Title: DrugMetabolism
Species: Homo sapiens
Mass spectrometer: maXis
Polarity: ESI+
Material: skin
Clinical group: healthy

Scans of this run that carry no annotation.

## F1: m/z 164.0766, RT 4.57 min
strong (>30%): 105.0294 164.0770
medium (5-30%): 106.0332

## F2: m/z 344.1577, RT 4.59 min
strong (>30%): 163.0734
medium (5-30%): 105.0297 164.0769

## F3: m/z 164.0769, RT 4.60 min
strong (>30%): 105.0294
medium (5-30%): 106.0325 164.0770

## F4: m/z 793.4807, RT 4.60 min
strong (>30%): 793.4745
medium (5-30%): 133.0833 177.1109 790.9940 791.4968
weak (<5%): 89.0546 199.1228 221.1386 247.2052 265.1649 291.2313 760.4692 760.9686 790.4620

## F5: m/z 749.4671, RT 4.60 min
strong (>30%): 89.0552 133.0825 177.1111 221.1377 291.2315 746.4375 746.9683 747.4718
medium (5-30%): 165.0891 175.0945 199.1246 243.1523 247.2042 265.1619

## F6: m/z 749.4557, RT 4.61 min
strong (>30%): 749.4470
medium (5-30%): 133.0827 177.1101 221.1375 746.9681 747.4688
weak (<5%): 89.0547 155.0984 175.0957 188.1014 247.2053 265.1647 291.2308 746.4424

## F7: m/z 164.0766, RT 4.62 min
strong (>30%): 105.0290
medium (5-30%): 106.0334 164.0764

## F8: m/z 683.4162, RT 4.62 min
strong (>30%): 683.4085
medium (5-30%): 133.0827 177.1105 680.9290 681.4308
weak (<5%): 89.0548 155.0959 199.1255 221.1370 243.1514 265.1649 291.2316 672.4157 680.3998

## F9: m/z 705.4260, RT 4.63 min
strong (>30%): 365.1364 705.4218
medium (5-30%): 133.0831 177.1109 366.1404 702.9420 703.4451
weak (<5%): 89.0550 199.1245 221.1378 243.1512 265.1630 291.2313 702.4127

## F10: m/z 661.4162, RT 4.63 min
strong (>30%): 89.0550 133.0832 177.1108 221.1389 243.1500 291.2320 365.1349 658.3863 658.9178 659.4199
medium (5-30%): 155.0962 199.1237 247.2046 265.1634

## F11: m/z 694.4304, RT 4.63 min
strong (>30%): 89.0551 133.0835 144.0749 166.0893 177.1106 188.1022 210.1139 232.1277 254.1428 276.1538 291.2318 451.2270 691.3973 691.8979

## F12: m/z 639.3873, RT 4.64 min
strong (>30%): 639.3823
medium (5-30%): 133.0833 177.1106 636.9011 637.4030
weak (<5%): 89.0549 121.0609 199.1243 221.1374 243.1522 247.2043 265.1643 291.2325 636.3752

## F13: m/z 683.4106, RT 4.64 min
strong (>30%): 683.4079
medium (5-30%): 133.0825 177.1101 680.9283 681.4263
weak (<5%): 89.0556 155.0952 188.1033 210.1176 221.1367 243.1496 247.2049 291.2330 680.3961

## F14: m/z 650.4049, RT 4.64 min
strong (>30%): 89.0546 133.0831 144.0746 166.0889 177.1108 188.1025 210.1163 232.1301 247.2043 291.2321 337.1047 647.3753 647.4247 647.8722

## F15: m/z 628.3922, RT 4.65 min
strong (>30%): 89.0550 133.0824 166.0887 177.1120 188.1019 210.1163 232.1287 254.1420 291.2317 451.2307 625.3602
medium (5-30%): 276.1567 311.2029 407.2018

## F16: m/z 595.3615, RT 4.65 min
strong (>30%): 595.3568
medium (5-30%): 133.0825 177.1101 221.1383 593.3774
weak (<5%): 89.0544 121.0596 155.0969 199.1235 247.2048 265.1654 291.2325 592.3461 592.8790

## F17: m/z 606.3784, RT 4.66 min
strong (>30%): 89.0550 133.0831 144.0744 166.0866 177.1108 188.1022 210.1173 232.1297 276.1565 291.2342 603.3446
medium (5-30%): 247.2061 311.2032 451.2260

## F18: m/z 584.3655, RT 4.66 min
strong (>30%): 89.0554 133.0825 166.0885 177.1109 188.1024 581.3303 582.3296
medium (5-30%): 210.1159 221.1379 247.2035 291.2283 311.2013 407.2077 451.2321

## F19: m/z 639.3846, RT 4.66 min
strong (>30%): 639.3829
medium (5-30%): 133.0830 177.1108 636.9037 637.4006
weak (<5%): 89.0556 166.0873 199.1265 221.1369 247.2038 265.1613 291.2309 636.3683 636.4354

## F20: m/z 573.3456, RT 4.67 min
strong (>30%): 573.3436
medium (5-30%): 133.0836 177.1116 570.8625
weak (<5%): 89.0552 155.0965 165.0891 199.1241 221.1375 243.1529 247.2053 291.2315 570.3276 571.3477

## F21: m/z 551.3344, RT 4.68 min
strong (>30%): 551.3319
medium (5-30%): 89.0545 133.0827 177.1113 473.3431 548.3803 549.3662
weak (<5%): 121.0621 155.0967 166.0873 227.2006 291.2313 474.3499 548.3199

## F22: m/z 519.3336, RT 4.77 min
strong (>30%): 517.3718 519.3323

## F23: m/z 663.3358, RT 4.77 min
strong (>30%): 663.3358
medium (5-30%): 583.4398 661.4484
weak (<5%): 89.0541 133.0828 135.1077 177.1099 243.1502 247.2060 337.1005 365.1365 384.2387 543.3940 660.4005

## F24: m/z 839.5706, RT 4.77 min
strong (>30%): 839.5691
weak (<5%): 835.6162 836.4852 836.6077 837.5575

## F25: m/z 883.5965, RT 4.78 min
strong (>30%): 883.5950
weak (<5%): 879.6442 880.6461 881.5790

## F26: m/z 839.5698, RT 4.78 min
strong (>30%): 839.5688
weak (<5%): 835.6168 836.6277 837.5527

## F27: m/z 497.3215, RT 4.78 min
strong (>30%): 497.3198
medium (5-30%): 89.0554 133.0829
weak (<5%): 85.0967 99.1108 144.0753 155.0981 177.1096 199.1237 221.1382 327.2018 395.2273 494.3116 495.3945

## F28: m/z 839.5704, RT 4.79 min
strong (>30%): 839.5708
weak (<5%): 835.6229 836.6243

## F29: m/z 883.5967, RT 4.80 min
strong (>30%): 883.5967
weak (<5%): 862.6180 879.6420 880.6486

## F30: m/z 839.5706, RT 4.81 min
strong (>30%): 839.5700
weak (<5%): 835.6166 836.6193

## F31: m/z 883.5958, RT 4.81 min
strong (>30%): 883.5963
weak (<5%): 879.6443 880.6443

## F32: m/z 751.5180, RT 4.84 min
strong (>30%): 751.5176
weak (<5%): 747.5662

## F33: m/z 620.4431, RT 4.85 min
strong (>30%): 620.4427
weak (<5%): 540.0082

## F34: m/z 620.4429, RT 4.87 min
strong (>30%): 620.4432
weak (<5%): 540.0074

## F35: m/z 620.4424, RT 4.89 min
strong (>30%): 620.4428
weak (<5%): 540.0030

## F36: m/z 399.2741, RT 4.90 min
strong (>30%): 399.2739
weak (<5%): 283.2625

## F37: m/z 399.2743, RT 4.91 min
strong (>30%): 399.2757
weak (<5%): 283.2621

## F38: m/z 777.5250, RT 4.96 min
strong (>30%): 355.2814 445.2332
medium (5-30%): 356.2859 446.2378
weak (<5%): 447.2379

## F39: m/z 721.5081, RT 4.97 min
strong (>30%): 721.5071
weak (<5%): 311.2488 355.2832 392.2510 393.2702 397.2895 703.4695 718.4224 718.4712 718.5679 718.7700 719.4440

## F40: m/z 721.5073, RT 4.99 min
strong (>30%): 721.5068
weak (<5%): 717.5536 718.4129 718.4596 718.5677 719.4485 719.4835

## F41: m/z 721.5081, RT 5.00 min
strong (>30%): 721.5065
weak (<5%): 291.1986 355.2831 718.4482 718.4898 719.4609

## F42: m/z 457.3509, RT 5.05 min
strong (>30%): 457.3503
medium (5-30%): 455.3524
weak (<5%): 189.1612 207.1730 229.1557 233.1522 247.1679 437.3383

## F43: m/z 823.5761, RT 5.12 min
strong (>30%): 823.5738
medium (5-30%): 819.4939 819.5366 820.5355 821.5414
weak (<5%): 133.0788 240.1044 337.1097 369.3096 395.3710 451.2715 507.3294 821.4845 821.9754

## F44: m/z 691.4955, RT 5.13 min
strong (>30%): 691.4965
medium (5-30%): 451.2647 689.4367
weak (<5%): 177.1651 267.1580 337.1018 338.1002 350.2393 365.1350 374.2658 452.3268 655.4645 688.4321 688.4724

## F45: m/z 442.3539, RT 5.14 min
strong (>30%): 188.1264
medium (5-30%): 189.1289 206.1364 425.3471 442.3504
weak (<5%): 407.3280

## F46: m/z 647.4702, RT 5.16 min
strong (>30%): 647.4691
medium (5-30%): 337.1060 645.4410
weak (<5%): 185.0988 195.1003 243.1490 273.2280 338.1120 455.3516 529.3400 531.3602 633.3893 644.2969 644.4296

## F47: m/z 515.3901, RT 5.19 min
strong (>30%): 515.3893
medium (5-30%): 513.3549
weak (<5%): 119.0873 131.0884 149.0591 233.0910 371.2598 393.2761 397.2749 399.2893 457.3310 495.4266 512.3728 513.2629

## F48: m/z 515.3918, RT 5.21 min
strong (>30%): 515.3903
medium (5-30%): 513.3546
weak (<5%): 83.0064 218.2156 305.1854 313.2668 344.2373 373.2430 397.2750 399.2834 411.2874 439.2802 512.3397 512.3747

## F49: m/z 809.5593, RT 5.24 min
strong (>30%): 809.5599
weak (<5%): 215.1243 277.2205 337.1011 365.1460 383.3145 465.3298 495.2547 805.5437 805.6078 806.4650 806.5782 807.4895 807.5363

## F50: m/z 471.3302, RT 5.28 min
strong (>30%): 471.3308
medium (5-30%): 188.1274
weak (<5%): 177.1059 189.1292 206.1385 411.3278 412.3220 451.3254 451.3524 453.3385 455.3617 468.3658 469.3215 469.3523

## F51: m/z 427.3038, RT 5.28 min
strong (>30%): 427.3034
medium (5-30%): 188.1266 206.1368
weak (<5%): 159.1153 189.1300 347.3152 409.3418 425.2961

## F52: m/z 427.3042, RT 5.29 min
strong (>30%): 425.2892 427.3069
medium (5-30%): 188.1272 206.1381 381.3133
weak (<5%): 113.0980 142.0848 151.0948 163.1118 231.1751 311.2304 393.3588 409.3171 411.3590

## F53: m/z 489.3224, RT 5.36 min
strong (>30%): 489.3214
medium (5-30%): 413.3229 486.3536 487.3129 487.3598
weak (<5%): 125.0925 127.1106 133.0817 173.0808 210.1100 213.2263 254.1464 292.1441 471.3330

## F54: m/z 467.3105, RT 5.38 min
strong (>30%): 467.3091
medium (5-30%): 149.0578 450.3571 453.3397 465.3282
weak (<5%): 177.1063 188.1259 213.1096 281.2463 293.1916 312.2000 423.3000 439.3300 464.3763

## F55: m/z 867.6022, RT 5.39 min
strong (>30%): 867.6009
medium (5-30%): 551.3192
weak (<5%): 90.0566 423.3080 466.3420 552.3245 559.2906 846.6214 863.5643 863.6494 864.0207 864.5640 864.6527 865.6012

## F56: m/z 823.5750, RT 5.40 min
strong (>30%): 823.5746
weak (<5%): 819.4968 819.5820 820.5583 820.6218 821.5436 821.5739

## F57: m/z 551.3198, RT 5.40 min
strong (>30%): 551.3199
medium (5-30%): 549.2994 549.3776
weak (<5%): 110.1010 157.0206 250.1505 307.1902 383.3020 391.2090 449.2503 450.2915 477.2502 548.3560 549.2412

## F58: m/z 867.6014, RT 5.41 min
strong (>30%): 867.6030
medium (5-30%): 551.3156 552.3173 863.5945
weak (<5%): 249.1469 366.1372 489.3172 524.3952 541.1118 559.2986 864.5630 864.6122 865.5068 865.5627

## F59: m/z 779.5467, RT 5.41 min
strong (>30%): 779.5482
weak (<5%): 337.1112 365.1352 463.3164 775.5338 775.5894 776.4378 776.5244 776.5604 777.5256 777.5919

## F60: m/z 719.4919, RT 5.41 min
strong (>30%): 716.4609 717.4666 719.4874
medium (5-30%): 151.0691 715.9686 716.5171 716.9631
weak (<5%): 168.1097 337.1036 438.2782 449.3118 559.2385 715.5037 717.3494
